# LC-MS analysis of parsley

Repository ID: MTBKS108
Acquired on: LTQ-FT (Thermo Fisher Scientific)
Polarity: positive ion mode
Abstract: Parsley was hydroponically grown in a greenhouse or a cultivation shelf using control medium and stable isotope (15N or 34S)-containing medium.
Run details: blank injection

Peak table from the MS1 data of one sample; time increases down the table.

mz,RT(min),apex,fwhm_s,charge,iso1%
343.2662,76.73,2.3e4,80,1,24
614.3039,76.73,2.3e4,10,-,-
253.0857,77.00,2.5e4,8,1,18
552.8949,77.07,2.1e4,52,-,-
253.0858,77.14,2.8e4,34,1,21
614.3221,77.21,2.3e4,42,-,-
343.2661,77.49,2.1e4,15,-,-
614.3310,77.63,2.3e4,27,-,-
614.3415,77.70,2.1e4,27,-,-
614.3050,77.80,2.3e4,9,-,-
614.3081,77.94,2.2e4,14,-,-
327.2713,78.05,3.5e4,167,-,-
253.0858,78.05,2.3e4,14,-,-
614.3213,78.29,2.6e4,15,-,-
552.8896,78.29,2.2e4,37,-,-
614.3140,78.39,2.4e4,10,-,-
691.1054,78.39,2.1e4,41,-,-
614.3303,78.63,2.5e4,14,-,-
614.3009,78.80,2.4e4,27,-,-
614.3120,78.94,2.3e4,52,-,-
614.2935,79.29,2.3e4,19,-,-
341.2505,79.32,4.5e4,147,-,-
327.2713,79.32,3.9e4,114,-,-
552.8835,79.35,2.1e4,37,-,-
614.3300,79.59,2.6e4,23,-,-
358.3678,79.87,3.0e4,20,1,27
614.3183,80.00,2.4e4,29,-,-
552.8881,80.00,2.3e4,37,-,-
343.2662,80.04,2.6e4,180,1,27
691.1005,80.04,2.2e4,23,-,-
614.3077,80.21,2.4e4,16,-,-
552.8776,80.21,2.1e4,52,-,-
614.3205,80.28,2.3e4,11,-,-
341.2505,80.31,4.8e4,74,-,-
374.3627,80.45,2.6e4,18,1,19
614.2929,80.45,2.5e4,6,-,-
614.3029,80.66,2.5e4,25,-,-
341.2505,80.83,4.9e4,27,1,24
614.3142,80.94,2.5e4,37,-,-
691.1005,80.94,2.1e4,25,-,-
614.3269,81.04,2.4e4,27,-,-
691.1147,81.04,2.1e4,27,-,-
341.2505,81.24,5.2e4,10,-,-
614.3329,81.41,2.5e4,23,-,-
552.9007,81.41,2.2e4,14,-,-
691.1216,81.41,2.1e4,17,-,-
341.2505,81.45,5.0e4,29,-,-
327.2713,81.45,4.6e4,110,1,22
614.3175,81.48,2.2e4,33,-,-
614.3343,81.90,2.2e4,15,-,-
691.1254,81.97,2.2e4,17,-,-
614.3370,82.15,2.5e4,48,-,-
552.9074,82.15,2.3e4,35,-,-
614.3240,82.22,2.5e4,21,-,-
552.8928,82.22,2.1e4,34,-,-
614.3124,82.35,2.3e4,13,-,-
341.2505,82.60,5.4e4,60,1,21
614.3404,82.60,2.6e4,18,-,-
552.9037,82.60,2.1e4,12,-,-
614.3003,82.66,2.3e4,12,-,-
614.3096,82.80,2.6e4,21,-,-
691.0952,82.80,2.3e4,19,-,-
552.8790,82.80,2.1e4,27,-,-
552.8982,83.18,2.2e4,98,-,-
614.3204,83.22,2.4e4,16,-,-
691.1075,83.22,2.1e4,14,-,-
552.9066,83.29,2.1e4,33,-,-
614.3469,83.32,2.4e4,27,-,-
552.9151,83.39,2.1e4,23,-,-
691.1375,83.49,2.1e4,27,-,-
341.2505,83.60,6.6e4,52,-,-
614.3062,83.63,2.1e4,8,-,-
691.1097,83.67,2.2e4,19,-,-
614.3179,83.70,2.5e4,6,-,-
552.8884,83.70,2.1e4,12,-,-
614.3056,83.77,2.2e4,8,-,-
381.2430,83.94,3.8e4,467,1,19
614.3362,83.94,2.4e4,17,-,-
691.1238,83.94,2.1e4,23,-,-
614.3243,84.11,2.3e4,15,-,-
552.8946,84.11,2.1e4,17,-,-
614.3469,84.29,2.1e4,9,-,-
552.9077,84.33,2.2e4,15,-,-
614.3383,84.37,2.5e4,13,-,-
691.1284,84.37,2.2e4,13,-,-
552.8745,84.58,2.2e4,17,-,-
614.3092,84.61,2.6e4,13,-,-
552.8821,84.65,2.3e4,15,-,-
691.0986,84.65,2.1e4,15,-,-
614.3443,84.79,2.3e4,8,-,-
614.3313,84.89,2.7e4,19,-,-
552.8990,84.89,2.6e4,15,-,-
691.1153,84.89,2.4e4,13,-,-
614.2993,85.00,2.6e4,8,-,-
691.0850,85.00,2.2e4,11,-,-
552.8706,85.00,2.2e4,8,-,-
614.3065,85.10,2.5e4,10,-,-
552.8891,85.31,2.5e4,31,-,-
691.1028,85.31,2.5e4,38,-,-
614.3291,85.35,2.5e4,19,-,-
552.8980,85.35,2.1e4,25,-,-
614.3194,85.42,2.5e4,65,-,-
552.8750,85.69,2.1e4,15,-,-
614.3081,85.73,2.5e4,21,-,-
691.0915,85.73,2.1e4,25,-,-
614.3407,85.84,2.1e4,15,-,-
614.3313,85.94,2.5e4,17,-,-
552.9006,85.94,2.2e4,6,-,-
691.1190,85.94,2.2e4,10,-,-
614.3264,86.29,2.7e4,15,-,-
614.3025,86.50,2.8e4,25,-,-
552.8740,86.50,2.4e4,27,-,-
691.0876,86.50,2.3e4,21,-,-
691.0893,86.95,2.2e4,13,-,-
614.3206,87.06,2.5e4,36,-,-
552.8949,87.06,2.1e4,21,-,-
691.1119,87.06,2.1e4,32,-,-
552.8755,87.20,2.3e4,8,-,-
614.2850,87.34,2.4e4,13,-,-
552.8585,87.34,2.1e4,8,-,-
614.2980,87.51,2.8e4,6,-,-
552.8661,87.51,2.4e4,15,-,-
691.0821,87.51,2.3e4,13,-,-
614.3018,87.59,2.4e4,11,-,-
614.3159,87.66,2.2e4,23,-,-
614.3220,87.80,2.8e4,13,-,-
552.8935,87.80,2.6e4,21,-,-
691.1191,87.87,2.2e4,29,-,-
614.3510,87.94,2.3e4,13,-,-
568.4572,88.18,3.9e4,17,1,31
614.3430,88.18,3.0e4,34,-,-
552.9103,88.18,2.7e4,29,-,-
691.1327,88.18,2.6e4,34,-,-
614.3536,88.25,2.8e4,21,-,-
691.1458,88.25,2.4e4,32,-,-
552.9195,88.25,2.4e4,23,-,-
341.2505,88.36,3.0e4,21,-,-
552.8934,88.57,2.1e4,23,-,-
691.1156,88.60,2.2e4,19,-,-
614.3334,88.67,2.5e4,27,-,-
552.8998,88.67,2.1e4,17,-,-
614.3558,88.74,2.5e4,13,-,-
552.9093,88.78,2.3e4,13,-,-
614.3101,88.92,3.1e4,13,-,-
552.8809,88.92,2.6e4,15,-,-
691.0961,88.92,2.6e4,15,-,-
614.3211,89.06,2.6e4,17,-,-
552.8899,89.06,2.2e4,19,-,-
341.2506,89.20,2.6e4,125,1,23
614.3029,89.20,2.6e4,21,-,-
552.8722,89.27,2.3e4,21,-,-
691.1036,89.31,2.4e4,12,-,-
614.3407,89.55,2.8e4,19,-,-
691.1287,89.59,2.5e4,21,-,-
614.3322,89.62,3.1e4,16,-,-
552.9001,89.62,2.6e4,14,-,-
614.3088,89.72,2.2e4,12,-,-
614.3157,89.76,3.0e4,25,-,-
691.1028,89.76,2.5e4,23,-,-
552.8862,89.76,2.5e4,23,-,-
691.1415,89.86,2.4e4,12,-,-
282.2790,89.89,4.7e4,47,1,20
614.3313,90.03,3.1e4,29,-,-
691.1165,90.03,2.5e4,37,-,-
552.8869,90.13,2.3e4,8,-,-
691.1026,90.13,2.2e4,8,-,-
552.9013,90.20,2.7e4,25,-,-
691.1228,90.20,2.5e4,27,-,-
552.9181,90.27,2.3e4,13,-,-
691.1487,90.31,2.2e4,13,-,-
327.2713,90.34,7.9e4,507,1,22
614.3543,90.34,2.7e4,13,-,-
691.1396,90.34,2.3e4,8,-,-
552.9010,90.41,2.3e4,27,-,-
691.0977,90.51,2.6e4,14,-,-
614.3329,90.55,2.5e4,10,-,-
552.8937,90.65,2.4e4,19,-,-
691.1099,90.65,2.3e4,25,-,-
614.3229,90.69,2.7e4,15,-,-
552.8817,90.83,2.6e4,57,-,-
614.3003,90.89,2.7e4,17,-,-
552.8724,90.89,2.3e4,17,-,-
691.0847,90.89,2.2e4,21,-,-
614.2885,90.96,2.2e4,6,-,-
614.3199,91.10,2.6e4,28,-,-
282.2790,91.14,7.3e4,26,1,19
614.3116,91.24,3.2e4,57,-,-
691.1124,91.31,2.3e4,32,-,-
552.8934,91.31,2.3e4,17,-,-
614.3382,91.39,2.7e4,11,-,-
691.1306,91.39,2.3e4,19,-,-
552.9040,91.39,2.2e4,19,-,-
614.3261,91.53,2.8e4,43,-,-
552.8829,91.64,3.1e4,21,-,-
614.2977,91.74,3.0e4,16,-,-
552.8698,91.74,2.8e4,19,-,-
614.3173,91.91,2.5e4,12,-,-
282.2790,91.95,6.9e4,27,1,16
341.2505,91.95,2.3e4,75,-,-
614.3040,91.98,3.4e4,27,-,-
552.8734,91.98,2.9e4,21,-,-
691.0894,91.98,2.8e4,25,-,-
614.3084,92.12,2.7e4,40,-,-
691.0924,92.12,2.3e4,37,-,-
614.2933,92.33,3.0e4,25,-,-
691.0770,92.33,2.5e4,19,-,-
505.2220,92.47,3.2e4,21,1,43
522.2486,92.47,2.6e4,19,1,37
552.8880,92.71,2.6e4,48,-,-
614.3347,92.78,2.5e4,17,-,-
282.2791,92.89,2.5e4,30,-,-
614.3026,93.06,2.5e4,17,-,-
691.0865,93.06,2.2e4,15,-,-
552.8755,93.06,2.1e4,8,-,-
614.3345,93.13,2.7e4,17,-,-
328.2746,93.41,2.2e4,34,-,-
614.3248,93.45,3.2e4,57,-,-
552.8950,93.45,2.7e4,51,-,-
691.1133,93.45,2.6e4,72,-,-
552.8776,93.59,2.4e4,10,-,-
552.9040,93.62,2.1e4,8,-,-
614.3367,93.80,2.4e4,8,-,-
614.3086,93.94,3.0e4,34,-,-
552.8801,93.94,2.5e4,8,-,-
614.3253,93.97,3.0e4,36,-,-
614.3158,94.04,3.1e4,15,-,-
552.8876,94.04,2.6e4,21,-,-
614.3342,94.19,2.3e4,15,-,-
691.1063,94.40,2.3e4,21,-,-
614.2948,94.57,2.9e4,28,-,-
552.8684,94.61,2.5e4,30,-,-
691.0817,94.64,2.7e4,25,-,-
552.8951,94.72,2.3e4,8,-,-
614.3054,94.82,3.6e4,13,-,-
552.8716,94.82,2.5e4,8,-,-
552.8796,94.93,3.1e4,11,-,-
691.0942,94.93,3.0e4,23,-,-
691.1206,94.96,2.3e4,13,-,-
614.3316,95.00,3.3e4,17,-,-
552.8964,95.00,2.8e4,34,-,-
614.3071,95.21,2.8e4,23,-,-
691.1087,95.28,3.0e4,55,-,-
614.3184,95.31,3.6e4,30,-,-
552.8850,95.35,3.1e4,19,-,-
614.3263,95.42,2.7e4,13,-,-
691.1140,95.42,2.2e4,11,-,-
614.3344,95.56,2.9e4,6,-,-
691.0859,95.63,2.6e4,6,-,-
327.2713,95.67,1.2e5,379,-,-
614.3019,95.67,2.9e4,13,-,-
614.3123,95.84,3.9e4,19,-,-
552.8855,95.84,3.2e4,30,-,-
691.1030,95.84,3.1e4,23,-,-
502.6218,95.84,2.2e4,19,-,-
614.3384,96.09,3.1e4,13,-,-
552.9068,96.13,2.4e4,11,-,-
552.9152,96.16,2.1e4,19,-,-
614.3258,96.20,3.8e4,30,-,-
552.8954,96.20,3.5e4,17,-,-
691.1152,96.20,3.3e4,19,-,-
614.3147,96.38,3.3e4,11,-,-
328.2747,96.38,2.3e4,123,-,-
614.3391,96.41,2.6e4,15,-,-
552.9056,96.41,2.2e4,15,-,-
614.3191,96.48,3.4e4,38,-,-
614.2909,96.77,3.1e4,19,-,-
691.0759,96.77,2.9e4,34,-,-
614.3089,97.08,4.0e4,63,-,-
691.0962,97.08,3.4e4,76,-,-
502.6204,97.08,2.2e4,36,-,-
653.5357,97.11,4.2e4,357,1,36
552.8727,97.18,2.7e4,25,-,-
691.0849,97.22,2.7e4,38,-,-
328.2746,97.36,2.6e4,40,-,-
614.2958,97.53,3.2e4,19,-,-
328.2747,97.71,2.7e4,27,-,-
552.8787,97.75,3.5e4,59,-,-
614.2910,97.81,3.4e4,8,-,-
691.0749,97.81,2.8e4,27,-,-
502.6017,97.81,2.1e4,8,-,-
614.3140,97.92,3.7e4,15,-,-
552.8860,97.92,3.1e4,15,-,-
691.0998,97.95,3.2e4,11,-,-
552.8922,98.09,2.6e4,23,-,-
691.1139,98.13,3.0e4,34,-,-
614.3251,98.34,3.5e4,47,-,-
552.8944,98.34,3.0e4,24,-,-
506.2538,98.49,3.0e4,19,1,38
489.2272,98.52,1.1e5,19,1,34
520.2693,98.52,2.9e4,19,1,45
614.3368,98.63,3.8e4,37,-,-
691.1286,98.66,3.4e4,19,-,-
614.3522,98.73,3.6e4,8,-,-
552.9113,98.73,3.1e4,31,-,-
502.6552,98.73,2.1e4,15,-,-
691.1385,98.76,2.9e4,17,-,-
371.1012,99.22,2.5e4,33,1,19
614.3139,99.25,3.8e4,13,-,-
691.1007,99.25,3.4e4,21,-,-
552.8831,99.25,3.3e4,17,-,-
502.6248,99.25,2.1e4,15,-,-
789.8260,99.25,2.1e4,25,-,-
614.3270,99.36,3.7e4,50,-,-
552.8983,99.36,3.4e4,52,-,-
691.1143,99.36,3.3e4,50,-,-
552.8903,99.53,2.3e4,19,-,-
552.9197,99.64,2.4e4,17,-,-
614.3381,99.67,3.4e4,15,-,-
691.1260,99.67,2.9e4,27,-,-
552.9046,99.71,3.0e4,38,-,-
614.3542,99.74,2.6e4,19,-,-
691.1438,99.74,2.4e4,17,-,-
653.5721,99.81,2.2e4,80,-,-
614.3282,99.84,3.9e4,27,-,-
614.3207,99.92,3.5e4,21,-,-
691.1048,99.92,2.7e4,31,-,-
668.6105,99.92,2.2e4,63,-,-
691.1140,100.02,3.3e4,25,-,-
640.5690,100.09,3.7e4,52,-,-
790.5890,100.13,3.7e4,20,-,-
552.8865,100.13,3.0e4,33,-,-
282.2791,100.16,9.4e4,31,1,18
546.5976,100.16,5.1e4,201,1,36
565.3711,100.16,4.3e4,178,1,41
394.9050,100.16,3.3e4,12,-,-
966.1213,100.16,2.5e4,300,-,-
518.0896,100.16,2.2e4,12,-,-
835.6196,100.16,2.1e4,36,-,-
253.0859,100.19,5.1e4,16,-,-
328.2846,100.19,5.0e4,12,-,-
640.5605,100.19,4.2e4,274,-,-
641.5728,100.19,3.0e4,181,-,-
460.7280,100.19,2.2e4,20,-,-
614.2893,100.22,7.6e4,20,-,-
552.8641,100.22,6.7e4,20,-,-
691.0727,100.22,6.5e4,14,-,-
789.7933,100.22,3.8e4,14,-,-
878.6422,100.22,2.6e4,22,1,48
657.5674,100.22,2.5e4,28,1,44
425.2824,100.22,2.4e4,16,-,-
460.7219,100.22,2.3e4,14,-,-
614.2993,100.26,6.4e4,16,-,-
552.8722,100.26,5.6e4,22,-,-
691.0853,100.26,5.6e4,18,-,-
789.8067,100.26,3.3e4,18,-,-
1382.1196,100.26,3.2e4,14,-,-
394.9106,100.26,3.0e4,24,-,-
1105.7079,100.26,2.9e4,20,-,-
483.7219,100.26,2.5e4,302,-,-
671.9644,100.26,2.1e4,298,-,-
560.7591,100.26,2.1e4,300,-,-
750.2048,100.29,5.9e4,302,-,-
560.3224,100.29,4.8e4,302,-,-
502.6044,100.29,4.5e4,14,-,-
748.6438,100.29,4.3e4,304,-,-
432.2958,100.29,3.5e4,18,-,-
1382.1004,100.29,3.2e4,20,-,-
368.5789,100.29,2.5e4,14,-,-
744.5821,100.29,2.4e4,28,-,-
959.6793,100.32,4.9e4,302,-,-
747.0895,100.32,4.7e4,304,-,-
502.6121,100.32,4.0e4,22,-,-
425.2886,100.32,2.2e4,16,-,-
562.0730,100.36,4.3e4,302,-,-
953.8599,100.36,2.7e4,24,-,-
672.5264,100.36,2.1e4,58,-,-
614.3170,100.39,6.8e4,10,-,-
552.8898,100.39,5.8e4,12,-,-
804.6055,100.39,2.5e4,66,-,-
1158.9559,100.39,2.5e4,34,-,-
834.6157,100.42,4.1e4,34,-,-
639.5567,100.46,1.1e5,423,-,-
552.9058,100.46,6.8e4,14,-,-
691.1262,100.46,6.2e4,16,-,-
502.6422,100.46,4.1e4,8,-,-
1343.8776,100.46,2.5e4,42,-,-
614.3394,100.49,8.2e4,10,-,-
562.9524,100.49,6.3e4,302,-,-
843.0975,100.49,6.2e4,302,-,-
517.7176,100.49,6.1e4,82,-,-
516.9741,100.49,5.1e4,302,-,-
561.1964,100.49,5.0e4,302,-,-
1124.1139,100.49,4.6e4,300,-,-
789.8574,100.49,4.0e4,10,-,-
563.8346,100.49,3.2e4,302,-,-
921.4956,100.49,2.9e4,8,-,-
656.5309,100.49,2.8e4,38,-,-
846.0711,100.49,2.8e4,302,-,-
518.0908,100.49,2.7e4,290,-,-
1348.9180,100.49,2.6e4,36,-,-
1353.9999,100.49,2.5e4,40,-,-
559.4513,100.49,2.4e4,302,-,-
615.7924,100.49,2.3e4,300,-,-
714.5733,100.49,2.2e4,32,-,-
862.6470,100.53,2.5e4,48,-,-
425.3146,100.53,2.4e4,8,-,-
450.5055,100.53,2.2e4,302,-,-
744.5840,100.53,2.1e4,28,-,-
327.2714,100.56,5.0e4,30,1,26
614.3260,100.59,5.2e4,8,-,-
